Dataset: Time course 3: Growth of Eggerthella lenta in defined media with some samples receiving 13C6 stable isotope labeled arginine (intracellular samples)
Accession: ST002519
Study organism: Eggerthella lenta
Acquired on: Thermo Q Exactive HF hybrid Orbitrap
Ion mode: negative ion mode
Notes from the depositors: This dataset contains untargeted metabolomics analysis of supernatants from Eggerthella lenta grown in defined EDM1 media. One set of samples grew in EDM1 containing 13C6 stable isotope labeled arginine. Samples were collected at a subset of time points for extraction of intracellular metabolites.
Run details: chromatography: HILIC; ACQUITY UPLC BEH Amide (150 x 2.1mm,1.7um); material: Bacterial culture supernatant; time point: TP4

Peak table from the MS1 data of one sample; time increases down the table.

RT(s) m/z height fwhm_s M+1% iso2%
432 61.9977 1.4e4 8 - -
432 144.9182 4.9e4 14 - -
432 115.9287 2.7e4 13 - -
432 164.8977 2.3e4 18 - -
432 144.9123 1.8e4 9 - -
433 259.8165 2.4e4 10 - -
433 386.8417 1.7e4 31 - -
433 334.8921 1.6e4 18 - -
433 268.8776 1.2e4 25 - -
434 163.8975 1.5e5 13 - -
434 100.9158 1.3e5 6 - -
434 328.8104 1.1e5 11 20 -
434 255.8224 7.1e4 11 - -
434 165.8945 6.2e4 13 - -
434 119.9076 6.1e4 20 - -
434 121.9047 2.1e4 24 - -
434 300.8155 1.7e4 11 - -
434 315.8337 2.3e4 15 - -
434 338.8597 1.6e4 10 - -
435 194.8559 1.6e4 22 - -
435 196.8773 1.3e4 11 - -
437 145.9268 1.1e5 31 - -
437 161.9137 1.1e5 23 - -
437 192.9289 1.0e5 27 - -
437 153.8686 9.3e4 11 - -
437 132.9002 8.5e4 28 - -
437 115.9163 7.8e4 13 - -
437 257.8195 6.4e4 11 - -
437 199.8512 6.4e4 18 - -
437 155.8657 6.2e4 10 - -
437 169.8340 5.6e4 7 - -
437 171.8317 2.8e4 6 - -
437 245.8491 2.7e4 23 - -
437 148.9188 2.5e4 27 - -
437 221.8427 2.2e4 23 - -
437 145.9308 2.2e4 28 - -
437 388.8423 2.2e4 10 - -
437 218.8537 2.1e4 20 - -
437 343.8859 1.8e4 4 - -
437 92.9291 1.8e4 7 - -
437 174.8872 1.6e4 20 - -
437 330.8088 1.6e4 11 - -
437 135.9025 1.5e4 20 - -
437 331.9330 1.5e4 20 - -
437 340.7966 1.5e4 22 - -
437 102.9339 1.4e4 11 - -
437 209.9192 1.4e4 5 - -
437 123.9021 1.4e4 3 - -
437 345.8830 1.4e4 5 - -
437 115.9097 1.2e4 8 - -
438 312.8365 1.3e5 6 30 9
438 216.8539 1.2e5 24 - -
438 234.8200 5.3e4 9 - -
438 129.9757 4.5e4 13 - -
438 167.8368 4.3e4 6 - -
438 198.8646 3.1e4 20 - -
438 335.9124 2.5e4 10 - -
438 363.9440 2.4e4 10 - -
438 202.8577 2.1e4 21 - -
438 138.8901 2.0e4 16 - -
438 160.9356 5.0e4 24 - -
438 118.9327 3.1e4 13 - -
438 229.8744 3.1e4 27 - -
438 217.8542 3.1e4 23 - -
438 295.8314 2.4e4 15 - -
438 236.8174 2.0e4 7 - -
438 372.8084 2.0e4 11 - -
438 261.8513 1.5e4 25 - -
439 223.9088 1.4e5 31 - -
439 244.8489 1.3e5 18 - -
439 201.8592 7.9e4 8 - -
439 116.9048 5.7e4 6 - -
439 90.9881 4.1e4 6 - -
439 90.9337 3.1e4 6 - -
439 116.9333 2.4e4 6 - -
439 216.8768 1.9e4 19 - -
439 128.0085 1.8e4 24 - -
439 242.8545 1.7e4 6 - -
439 159.9393 1.6e4 25 - -
439 78.9591 1.4e4 23 - -
440 115.9448 1.2e5 2 - -
440 155.0100 1.2e5 4 9 -
440 100.9532 9.5e4 2 - -
440 116.9530 3.6e4 3 - -
440 91.0205 3.1e4 3 - -
440 196.8949 2.6e4 29 - -
440 174.9562 2.5e4 19 - -
440 214.8595 1.3e4 25 - -
440 115.9159 6.9e4 5 - -
440 297.9701 1.8e4 4 - -
441 187.9419 1.9e5 5 - -
441 273.8913 1.5e5 20 - -
441 293.9744 1.5e5 3 - -
441 232.9316 9.2e4 5 13 -
441 157.9314 7.4e4 10 - -
441 230.9667 6.7e4 3 - -
441 171.9471 4.8e4 19 - -
441 295.9748 4.4e4 4 - -
441 247.9694 4.2e4 3 - -
441 292.9667 4.2e4 4 - -
441 229.9373 4.1e4 6 - -
441 118.9327 3.3e4 8 - -
441 338.9718 2.4e4 3 - -
441 248.9220 2.2e4 3 - -
441 275.8880 1.7e4 29 - -
441 266.9431 1.5e4 3 - -
442 115.9433 1.9e5 5 14 -
442 144.9550 1.2e5 5 13 -
442 148.0439 7.2e4 5 - -
442 116.9513 6.4e4 6 - -
442 144.9302 5.9e4 19 - -
442 128.9286 2.9e4 23 - -
442 315.9383 1.3e4 15 - -
443 160.0616 9.9e4 4 - -
443 129.0194 5.0e4 37 - -
443 224.9088 2.9e4 25 - -
443 140.9862 2.3e4 7 - -
443 114.0197 1.9e4 21 - -
443 144.0455 1.7e4 7 - -
443 119.0235 1.7e4 8 - -
443 115.8985 1.6e5 23 - -
443 195.9059 1.2e5 21 - -
443 117.9251 9.8e4 30 - -
443 143.9157 5.4e4 20 - -
443 75.0088 5.2e4 28 - -
443 144.9126 1.8e4 11 - -
443 236.8706 1.6e4 6 - -
444 114.9341 1.8e5 30 - -
444 177.9032 1.6e5 29 - -
444 118.9269 1.0e5 29 - -
444 215.8769 9.2e4 28 - -
444 119.0350 5.4e4 35 - -
444 255.8225 5.0e4 8 - -
444 265.8513 4.3e4 8 - -
444 214.8799 4.1e4 28 - -
444 196.9032 3.4e4 22 - -
444 83.9308 3.1e4 29 - -
444 171.9107 2.8e4 21 - -
444 289.8859 2.6e4 22 - -
444 164.0354 2.4e4 9 - -
444 193.0701 2.0e4 47 - -
444 206.9060 1.9e4 29 - -
444 211.8855 1.9e4 3 - -
444 277.8769 1.8e4 7 - -
444 183.0824 1.7e4 11 - -
444 100.9405 1.7e4 13 - -
444 126.0309 1.6e4 35 - -
444 342.8778 1.6e4 12 - -
444 101.9357 1.5e4 26 - -
444 239.9033 8.9e4 15 - -
444 294.8312 5.4e4 24 - -
444 112.9993 3.7e4 23 - -
444 131.0351 3.4e4 15 - -
444 134.9237 2.0e4 15 - -
444 98.9721 1.8e4 20 - -
444 336.8916 1.7e4 6 - -
444 310.8422 1.6e4 19 - -
444 284.8416 1.4e4 11 - -
444 200.8513 1.4e4 26 - -
444 327.8600 1.2e4 11 - -
445 100.9361 1.3e5 4 - -
445 144.8927 1.0e5 6 - -
445 155.8657 4.3e4 10 - -
445 119.9470 2.5e4 15 - -
445 95.9762 2.3e4 31 - -
445 128.0377 2.0e4 15 - -
445 259.8165 1.8e4 8 - -
445 82.9720 1.6e4 14 - -
446 100.9158 1.4e5 7 - -
446 311.8338 3.2e4 11 - -
446 188.9333 3.1e4 12 - -
446 219.8456 2.7e4 12 - -
446 195.9138 2.2e4 10 - -
446 104.9539 2.0e4 21 - -
446 171.8317 1.9e4 10 - -
446 112.9634 1.6e4 27 - -
446 109.0295 1.5e4 4 - -
446 175.9087 1.5e4 13 - -
446 262.9122 1.4e4 12 - -
446 242.8544 1.3e4 4 - -
446 330.8995 1.3e4 4 - -
447 167.8368 2.9e4 10 - -
447 277.8288 1.4e4 18 - -
447 100.9524 1.4e5 9 - -
447 116.9518 5.8e4 12 - -
447 236.9293 1.4e4 7 - -
448 115.8966 9.1e4 5 - -
448 207.9188 2.0e4 28 - -
448 170.8710 1.6e4 12 - -
448 236.8176 1.4e4 6 - -
449 144.9562 1.0e5 12 - -
449 144.9312 3.9e4 5 - -
449 256.8467 2.8e4 24 - -
449 144.9432 1.4e4 13 - -
449 388.8423 1.4e4 9 - -
450 135.8948 1.7e5 29 - -
450 118.9242 1.7e5 31 - -
450 312.8365 1.4e5 13 - -
450 335.8914 1.3e5 14 - -
450 285.9088 1.2e5 24 - -
